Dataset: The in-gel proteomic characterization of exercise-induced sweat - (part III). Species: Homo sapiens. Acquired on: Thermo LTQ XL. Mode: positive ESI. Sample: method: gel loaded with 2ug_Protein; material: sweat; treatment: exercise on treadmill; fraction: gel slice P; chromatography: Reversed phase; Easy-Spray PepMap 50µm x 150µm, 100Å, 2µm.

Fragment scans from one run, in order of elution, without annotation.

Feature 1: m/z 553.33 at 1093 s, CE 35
354.27(38)
407.26(34)
425.33(1000)
535.35(45)

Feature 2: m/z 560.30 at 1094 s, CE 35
241.13(80)
275.22(1000)
301.15(279)
312.12(206)
368.17(340)
369.31(167)
386.25(314)
390.21(330)
396.28(121)
414.31(295)
499.30(436)
500.41(109)
513.42(167)
524.55(116)
525.40(342)
541.38(167)
542.39(537)
550.70(89)

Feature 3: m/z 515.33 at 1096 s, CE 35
158.14(101)
175.12(480)
208.06(58)
225.20(132)
242.06(469)
257.14(719)
271.27(109)
274.31(170)
341.24(195)
367.23(110)
368.32(116)
382.15(69)
385.32(119)
463.30(80)
480.40(488)
481.40(646)
497.58(315)
498.47(1000)

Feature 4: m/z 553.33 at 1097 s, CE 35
354.20(39)
407.34(33)
425.31(1000)
535.42(44)

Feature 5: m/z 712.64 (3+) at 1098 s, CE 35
475.48(155)
566.39(164)
584.57(201)
598.49(208)
622.35(185)
669.32(149)
676.36(288)
682.45(173)
685.64(409)
691.47(1000)
693.89(754)
694.56(958)
695.44(604)
703.18(165)
865.62(432)
966.36(144)
1035.59(150)
1101.66(296)

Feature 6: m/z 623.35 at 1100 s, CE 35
495.31(1000)
558.36(140)
559.51(28)
588.40(30)
604.37(23)
605.44(31)

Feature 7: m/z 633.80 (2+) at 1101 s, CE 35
431.09(151)
487.20(183)
531.34(165)
533.40(1000)
534.37(156)
604.40(263)
615.05(185)
615.69(472)
616.49(424)
617.56(136)
623.74(151)
624.74(300)
625.54(437)
734.41(294)
792.31(186)
879.47(262)
992.63(279)
1120.46(461)

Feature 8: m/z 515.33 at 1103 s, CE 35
158.11(91)
175.05(498)
214.12(73)
225.12(146)
242.16(457)
257.15(733)
271.14(110)
274.17(185)
341.22(227)
367.26(127)
368.29(110)
385.28(119)
463.41(74)
479.89(109)
480.49(400)
481.42(641)
497.57(337)
498.45(1000)

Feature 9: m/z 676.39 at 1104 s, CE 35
240.11(219)
258.17(601)
270.03(585)
276.16(566)
287.97(414)
373.23(193)
389.21(719)
399.19(251)
401.21(358)
484.32(204)
485.32(182)
494.29(296)
502.32(765)
512.36(508)
530.29(481)
628.48(204)
657.36(505)
658.42(1000)

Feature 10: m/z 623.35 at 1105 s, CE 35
460.33(23)
495.37(1000)
558.42(100)
559.45(22)
588.44(29)
605.45(35)

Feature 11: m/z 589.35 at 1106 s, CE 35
201.04(342)
232.11(509)
240.13(318)
243.21(403)
258.19(813)
269.09(324)
276.13(556)
296.20(194)
314.13(425)
347.23(245)
389.35(1000)
415.24(225)
425.37(195)
443.21(464)
570.48(605)
571.40(820)
572.43(197)
579.71(230)

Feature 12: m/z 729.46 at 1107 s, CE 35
299.16(57)
356.31(85)
398.25(96)
413.35(89)
427.25(49)
431.41(179)
498.44(51)
508.49(74)
526.46(478)
530.46(234)
565.46(111)
583.46(282)
601.48(1000)
693.50(56)
699.29(73)
710.50(60)
711.54(946)
712.52(146)

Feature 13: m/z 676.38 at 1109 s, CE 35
240.14(255)
258.15(692)
270.07(656)
276.18(578)
287.95(415)
373.20(224)
389.34(739)
399.03(337)
401.11(433)
484.30(219)
485.34(192)
494.28(344)
502.34(843)
512.34(579)
530.36(452)
628.47(226)
657.32(196)
658.47(1000)

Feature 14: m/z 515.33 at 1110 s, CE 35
158.14(96)
175.15(506)
225.11(150)
242.21(396)
256.58(78)
257.20(602)
271.13(104)
274.22(193)
341.15(217)
367.23(99)
368.26(105)
382.25(79)
385.35(99)
479.84(87)
480.54(491)
481.42(577)
497.56(358)
498.45(1000)

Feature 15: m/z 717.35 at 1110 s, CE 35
232.21(73)
347.25(25)
681.44(142)
699.51(939)
700.47(1000)

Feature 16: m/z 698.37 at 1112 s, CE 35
395.20(25)
423.30(24)
441.32(26)
540.44(26)
552.32(87)
570.35(1000)
668.38(21)
680.47(67)

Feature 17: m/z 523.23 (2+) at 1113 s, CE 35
328.12(90)
334.98(219)
342.03(125)
343.74(90)
360.08(138)
457.37(1000)
458.33(83)
488.19(168)
505.63(498)
506.43(95)
514.27(458)
514.92(358)
558.41(255)
572.24(120)
589.25(157)
669.51(107)
771.41(91)
899.52(133)

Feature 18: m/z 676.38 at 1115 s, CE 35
240.11(229)
243.03(207)
258.18(708)
270.14(492)
276.14(630)
288.19(347)
373.33(206)
389.25(762)
399.19(301)
401.25(410)
484.30(240)
485.25(220)
494.32(293)
502.31(920)
512.39(559)
530.30(497)
628.43(197)
658.42(1000)

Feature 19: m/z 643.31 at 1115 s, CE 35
341.06(27)
396.28(57)
413.31(232)
414.31(89)
431.33(1000)
469.35(32)
483.30(37)
528.35(22)
583.51(26)
609.37(25)
625.57(101)
626.48(248)

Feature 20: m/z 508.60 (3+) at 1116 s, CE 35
370.83(1000)
378.89(53)
392.72(32)
427.37(36)
642.04(70)
643.39(86)
740.47(89)
784.49(320)
785.59(55)

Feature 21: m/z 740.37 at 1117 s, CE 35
396.35(71)
413.35(221)
414.43(99)
431.30(1000)
511.33(103)
529.38(170)
546.32(558)
566.43(149)
583.43(141)
584.47(354)
662.50(74)
678.56(84)
680.54(387)
704.47(92)
706.56(75)
721.63(220)
722.63(969)
723.54(287)

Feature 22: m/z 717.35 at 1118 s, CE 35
232.23(59)
347.24(23)
681.45(144)
699.43(926)
700.45(1000)

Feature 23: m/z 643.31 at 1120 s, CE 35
341.18(21)
396.23(55)
413.35(240)
414.38(90)
431.32(1000)
469.19(39)
483.32(37)
528.39(22)
583.31(45)
609.34(26)
625.31(76)
626.36(236)

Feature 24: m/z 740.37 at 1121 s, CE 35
413.31(225)
414.36(113)
431.33(1000)
438.27(75)
511.26(119)
529.36(169)
546.41(568)
566.34(182)
583.46(191)
584.38(345)
662.44(78)
678.54(87)
680.42(405)
704.43(108)
706.54(75)
721.58(314)
722.51(960)
723.44(337)

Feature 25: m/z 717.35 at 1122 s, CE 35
232.15(63)
347.33(23)
681.45(143)
699.46(931)
700.46(1000)

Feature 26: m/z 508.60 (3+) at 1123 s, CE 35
370.86(1000)
378.87(57)
392.86(34)
427.33(35)
441.48(20)
642.10(81)
643.45(84)
740.49(101)
784.53(315)
785.56(71)

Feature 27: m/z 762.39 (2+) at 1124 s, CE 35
431.28(78)
543.38(62)
584.55(66)
596.38(27)
614.45(49)
641.84(30)
643.58(24)
722.49(27)
723.48(28)
740.47(1000)
741.48(167)
743.53(55)
744.63(71)
784.54(273)
785.52(36)
910.61(101)
1039.66(60)
1093.66(85)

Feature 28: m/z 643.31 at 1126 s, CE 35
341.22(23)
353.34(21)
396.32(58)
413.31(226)
414.29(92)
431.22(1000)
469.17(43)
483.24(38)
583.31(38)
609.37(33)
625.53(92)
626.40(219)

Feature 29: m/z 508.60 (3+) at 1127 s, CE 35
370.83(1000)
378.83(53)
393.01(37)
427.44(41)
490.38(23)
491.32(21)
641.88(52)
642.59(28)
643.51(74)
740.48(96)
741.58(21)
784.46(299)
785.52(82)

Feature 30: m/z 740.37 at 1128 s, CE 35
396.32(67)
413.32(237)
414.36(106)
431.37(1000)
511.28(107)
529.38(170)
546.38(604)
566.38(178)
583.46(198)
584.37(339)
662.36(88)
678.49(81)
680.40(437)
704.38(109)
706.43(79)
721.54(333)
722.52(970)
723.52(338)

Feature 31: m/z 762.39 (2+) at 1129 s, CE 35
431.31(84)
543.30(62)
584.48(68)
614.42(43)
641.92(28)
722.50(25)
723.42(29)
740.50(1000)
741.52(172)
742.45(24)
743.46(54)
744.54(70)
745.49(29)
784.57(297)
785.58(42)
910.62(100)
1039.65(66)
1093.63(89)

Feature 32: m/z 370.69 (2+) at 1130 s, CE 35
175.13(43)
239.08(21)
310.15(170)
313.92(27)
322.30(1000)
352.24(28)
353.27(48)
361.51(105)
362.36(84)
413.35(24)
431.30(261)
432.30(33)
546.36(188)
547.37(29)
566.35(39)
584.32(25)
643.40(893)
644.52(174)

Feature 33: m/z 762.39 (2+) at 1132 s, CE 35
431.33(92)
543.36(63)
584.53(59)
614.48(46)
641.89(27)
643.48(26)
697.38(24)
722.46(35)
740.52(1000)
741.50(112)
743.47(70)
744.48(81)
745.38(48)
784.48(274)
853.75(26)
910.64(118)
1039.59(56)
1093.63(73)

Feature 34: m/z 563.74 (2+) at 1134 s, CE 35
262.05(74)
275.23(63)
377.22(53)
475.37(164)
509.49(146)
522.82(83)
531.99(203)
537.60(64)
545.12(99)
546.20(264)
554.00(120)
554.91(1000)
622.46(146)
635.21(66)
750.49(136)
865.51(396)
866.50(79)
980.41(110)

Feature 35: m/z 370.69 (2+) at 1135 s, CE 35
175.07(43)
303.27(27)
310.18(193)
313.51(42)
322.17(916)
322.82(225)
352.17(45)
353.29(51)
361.10(44)
362.04(170)
431.25(330)
432.33(47)
546.43(202)
547.48(41)
566.35(51)
584.29(32)
643.42(1000)
644.47(284)

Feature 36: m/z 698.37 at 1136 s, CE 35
423.24(29)
441.31(24)
540.38(23)
552.34(93)
570.37(1000)
680.54(63)

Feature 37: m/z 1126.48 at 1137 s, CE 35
669.46(27)
686.48(26)
733.55(32)
750.56(44)
916.36(20)
945.49(21)
980.56(23)
1044.07(29)
1044.84(59)
1045.65(147)
1062.57(1000)
1107.38(45)
1108.53(124)
1109.57(303)

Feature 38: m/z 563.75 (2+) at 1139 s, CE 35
262.04(78)
275.25(65)
475.35(173)
509.48(149)
523.09(139)
531.93(202)
545.72(175)
546.54(210)
553.92(87)
554.96(1000)
622.39(134)
635.28(58)
750.43(126)
834.28(53)
865.51(426)
866.59(67)
962.48(58)
980.50(98)

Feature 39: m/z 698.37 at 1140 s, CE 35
395.32(20)
423.29(27)
524.44(20)
540.35(22)
552.36(99)
570.38(1000)
680.47(67)

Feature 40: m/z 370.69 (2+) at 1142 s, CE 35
175.11(43)
303.09(35)
310.22(165)
313.65(49)
322.35(1000)
352.17(34)
353.21(49)
361.29(67)
362.11(106)
413.35(27)
431.29(267)
432.28(51)
546.33(165)
547.38(48)
566.37(39)
584.37(25)
643.35(830)
644.49(278)

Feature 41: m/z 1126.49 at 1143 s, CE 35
669.56(25)
686.44(48)
733.48(37)
750.52(52)
834.43(22)
945.48(21)
962.45(23)
1043.82(20)
1044.79(89)
1045.63(150)
1061.95(125)
1062.60(1000)
1091.67(26)
1107.53(47)
1108.59(135)
1109.55(337)

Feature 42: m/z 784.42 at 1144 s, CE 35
428.27(115)
525.34(131)
543.34(701)
596.34(178)
614.58(86)
653.39(77)
654.39(84)
656.50(72)
671.59(137)
739.54(87)
748.56(121)
749.48(355)
754.58(70)
756.48(111)
765.52(254)
766.53(1000)
767.56(331)
775.26(169)

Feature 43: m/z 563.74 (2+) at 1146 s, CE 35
262.12(73)
377.14(59)
475.41(152)
509.41(148)
523.01(142)
531.78(208)
532.93(61)
537.55(63)
545.16(111)
546.14(346)
554.18(151)
554.97(1000)
622.42(158)
635.25(62)
750.42(128)
834.41(58)
865.53(469)
980.42(111)

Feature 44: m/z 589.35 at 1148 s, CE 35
201.04(291)
232.13(313)
240.07(279)
243.20(283)
258.22(704)
269.00(286)
276.20(502)
314.15(296)
347.24(164)
389.26(1000)
415.27(252)
443.31(439)
556.60(204)
570.39(295)
571.36(901)
572.37(354)
579.40(163)
580.12(230)

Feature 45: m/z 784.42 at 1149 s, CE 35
428.29(114)
525.29(169)
541.39(76)
543.40(614)
596.41(143)
614.39(119)
653.50(89)
654.41(101)
671.37(139)
739.53(99)
748.71(92)
749.55(299)
754.38(61)
756.52(99)
765.49(277)
766.55(1000)
767.53(238)
775.54(78)

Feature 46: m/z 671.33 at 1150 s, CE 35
355.27(135)
388.23(88)
429.43(56)
431.30(38)
524.44(56)
542.41(31)
561.54(32)
578.51(55)
596.39(1000)
626.28(51)
634.38(74)
635.36(80)
636.48(101)
640.31(45)
651.77(34)
652.64(352)
653.46(343)
654.47(173)

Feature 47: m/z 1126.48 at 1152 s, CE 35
669.43(35)
686.48(41)
733.54(40)
750.53(52)
834.49(25)
852.42(21)
916.55(28)
945.56(22)
980.45(25)
1043.52(24)
1044.54(61)
1045.63(188)
1061.94(149)
1062.61(1000)
1091.68(23)
1107.53(72)
1108.73(182)
1109.64(309)

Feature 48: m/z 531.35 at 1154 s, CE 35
200.23(104)
201.23(72)
218.15(259)
272.24(226)
296.13(330)
313.50(55)
314.10(132)
322.11(66)
331.27(321)
339.23(71)
340.14(70)
357.24(272)
367.11(129)
385.19(304)
418.33(169)
495.45(98)
496.48(66)
513.43(1000)

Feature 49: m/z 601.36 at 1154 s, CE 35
204.10(186)
271.09(96)
299.11(313)
317.24(138)
339.38(94)
353.09(269)
356.17(161)
370.27(425)
374.36(174)
398.25(304)
410.20(149)
427.36(257)
431.31(1000)
437.27(255)
455.29(172)
565.47(96)
566.48(309)
583.36(612)

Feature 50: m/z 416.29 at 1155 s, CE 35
129.08(745)
130.08(412)
147.15(1000)
171.11(113)
183.12(92)
225.06(415)
228.14(334)
246.16(887)
252.31(71)
270.11(151)
288.24(56)
303.20(858)
328.09(81)
380.31(96)
381.29(104)
397.43(54)
398.32(582)
399.24(46)

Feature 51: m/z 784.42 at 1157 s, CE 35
428.27(98)
525.26(207)
541.41(68)
543.37(729)
596.39(146)
614.40(106)
636.46(69)
654.38(107)
655.54(69)
671.62(119)
739.57(78)
748.49(119)
749.58(388)
756.46(116)
765.62(266)
766.55(1000)
767.56(281)
775.61(115)

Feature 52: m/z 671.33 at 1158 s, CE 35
240.19(37)
355.14(103)
388.26(46)
412.26(34)
413.44(34)
431.41(47)
524.13(57)
543.34(42)
596.37(1000)
626.38(59)
634.42(64)
635.55(68)
636.52(45)
640.55(45)
652.42(248)
653.47(409)
654.44(163)
661.97(60)

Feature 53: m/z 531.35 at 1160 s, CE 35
200.18(105)
201.06(88)
218.09(280)
227.01(51)
254.24(54)
272.04(262)
296.24(342)
313.97(172)
331.27(338)
339.24(65)
340.13(76)
357.20(304)
367.20(146)
385.12(344)
418.31(167)
495.34(129)
496.35(76)
513.33(1000)

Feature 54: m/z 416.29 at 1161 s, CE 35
129.06(797)
130.03(439)
147.06(1000)
171.00(114)
183.21(91)
225.09(428)
228.10(343)
229.15(56)
246.17(903)
252.24(69)
270.15(148)
303.14(917)
327.16(45)
328.08(91)
380.35(104)
381.32(95)
398.22(682)
399.21(42)

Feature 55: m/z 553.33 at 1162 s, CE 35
354.23(40)
407.33(35)
425.30(1000)
535.40(58)

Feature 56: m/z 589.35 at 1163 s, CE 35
201.16(274)
232.20(249)
240.14(290)
243.17(316)
258.12(673)
269.25(213)
276.18(505)
314.27(327)
389.31(1000)
415.28(201)
425.28(222)
443.29(415)
566.52(201)
570.56(468)
571.41(967)
572.35(480)
579.65(282)
580.52(178)

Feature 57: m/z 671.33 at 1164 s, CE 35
337.13(39)
355.36(123)
430.34(70)
431.49(42)
525.51(40)
541.41(40)
561.51(41)
578.35(33)
596.41(1000)
626.38(44)
634.42(60)
635.35(78)
636.46(88)
640.50(46)
652.49(254)
653.47(387)
654.47(126)
662.15(50)

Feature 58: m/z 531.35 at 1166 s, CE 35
200.17(101)
201.08(82)
218.17(263)
254.11(56)
272.06(260)
296.13(332)
314.02(186)
322.15(64)
331.28(299)
339.39(75)
340.24(65)
357.20(261)
367.16(129)
385.30(304)
418.28(149)
495.37(117)
496.46(65)
513.38(1000)

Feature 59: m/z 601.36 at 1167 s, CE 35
204.12(194)
299.13(341)
317.23(157)
353.21(235)
356.33(143)
370.20(429)
374.25(196)
398.26(322)
410.36(164)
427.24(272)
431.31(1000)
437.34(269)
455.25(184)
566.40(341)
582.20(110)
583.39(639)
586.29(233)
590.86(289)

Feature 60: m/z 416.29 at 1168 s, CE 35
129.10(730)
130.16(368)
147.05(1000)
171.09(101)
183.22(94)
225.01(389)
228.16(349)
246.24(833)
252.17(82)
270.00(153)
288.22(55)
303.17(837)
327.04(52)
328.04(104)
380.32(104)
381.31(68)
397.59(95)
398.41(541)

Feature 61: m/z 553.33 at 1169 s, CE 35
354.21(45)
407.34(37)
425.29(1000)
535.40(50)

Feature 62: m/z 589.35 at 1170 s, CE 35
201.20(173)
232.28(166)
240.08(173)
243.10(236)
258.12(624)
269.13(187)
276.17(342)
314.21(325)
389.25(786)
443.36(347)
557.63(246)
567.05(229)
570.56(453)
571.42(1000)
572.38(412)
579.07(448)
579.86(452)
580.52(269)

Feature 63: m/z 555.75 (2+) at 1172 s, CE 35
262.07(86)
377.22(67)
388.39(67)
475.36(289)
501.46(134)
505.22(63)
525.33(121)
537.50(353)
538.58(183)
547.00(1000)
606.38(178)
619.28(71)
636.29(67)
734.50(115)
818.39(51)
849.55(434)
850.61(86)
964.46(84)

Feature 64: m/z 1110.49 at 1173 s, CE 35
475.36(85)
606.38(46)
619.33(48)
687.38(39)
688.30(43)
705.35(50)
716.51(62)
717.47(151)
734.41(161)
818.35(155)
836.39(77)
849.51(53)
946.47(78)
964.57(68)
1074.65(43)
1075.59(82)
1092.47(353)
1093.53(1000)

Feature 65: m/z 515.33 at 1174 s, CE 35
158.15(89)
175.07(486)
214.02(80)
225.07(135)
242.02(458)
257.08(680)
271.22(113)
274.23(177)
341.24(202)
367.23(127)
368.16(120)
385.20(131)
463.34(71)
480.36(495)
481.34(624)
496.49(76)
497.57(457)
498.49(1000)

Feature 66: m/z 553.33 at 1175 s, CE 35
354.22(44)
407.28(37)
425.30(1000)
535.38(55)

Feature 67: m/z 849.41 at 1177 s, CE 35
388.35(132)
426.19(170)
444.18(168)
475.34(222)
557.33(342)
575.42(118)
606.42(270)
685.34(182)
716.63(446)
717.61(673)
733.48(282)
734.52(1000)
784.56(154)
799.82(123)
800.47(153)
830.37(320)
831.47(880)
832.50(514)

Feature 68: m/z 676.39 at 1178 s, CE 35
240.12(246)
243.10(208)
258.10(691)
270.18(552)
276.18(585)
288.14(361)
373.23(196)
383.14(198)
389.30(747)
399.18(259)
401.15(389)
484.28(214)
494.20(336)
502.39(797)
512.32(590)
530.40(485)
628.51(201)
658.44(1000)

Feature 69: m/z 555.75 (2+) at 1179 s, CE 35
262.04(95)
377.09(64)
388.27(75)
427.36(64)
475.38(350)
501.48(156)
505.22(66)
525.32(174)
537.40(602)
538.36(179)
546.97(1000)
606.40(204)
619.33(72)
636.28(83)
734.48(134)
849.51(502)
850.66(81)
964.46(106)

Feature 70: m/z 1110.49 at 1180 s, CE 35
475.32(83)
606.38(49)
619.24(49)
687.38(41)
705.30(45)
716.56(76)
717.54(144)
734.49(160)
801.24(36)
818.38(126)
836.33(81)
849.51(59)
946.53(65)
964.49(66)
1019.58(39)
1075.64(75)
1092.42(358)
1093.51(1000)

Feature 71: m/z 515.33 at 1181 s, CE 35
158.07(92)
175.18(476)
225.15(118)
242.05(440)
257.12(667)
271.23(102)
274.20(165)
341.21(177)
367.27(103)
368.24(120)
382.26(69)
385.27(112)
402.29(59)
441.19(73)
480.28(502)
481.34(608)
497.52(453)
498.40(1000)

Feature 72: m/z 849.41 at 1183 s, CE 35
426.20(161)
444.15(142)
475.34(220)
557.25(305)
575.36(125)
606.43(243)
685.29(141)
716.48(333)
717.50(664)
733.49(296)
734.51(1000)
751.39(129)
784.48(143)
799.85(140)
800.61(120)
830.82(382)
831.58(496)
832.52(462)

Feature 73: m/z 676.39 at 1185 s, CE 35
240.18(238)
243.11(185)
258.15(729)
270.21(518)
276.13(592)
288.16(344)
389.25(766)
399.17(297)
401.30(315)
484.35(180)
485.37(211)
494.24(290)
502.38(794)
512.50(493)
530.29(521)
628.50(199)
657.33(196)
658.46(1000)

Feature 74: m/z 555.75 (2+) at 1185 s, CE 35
262.04(94)
377.14(79)
388.30(81)
475.35(341)
501.33(168)
505.24(87)
525.35(222)
537.45(715)
538.54(264)
546.86(1000)
547.49(201)
606.39(220)
619.21(75)
636.31(93)
734.46(136)
849.50(502)
850.53(107)
964.51(103)
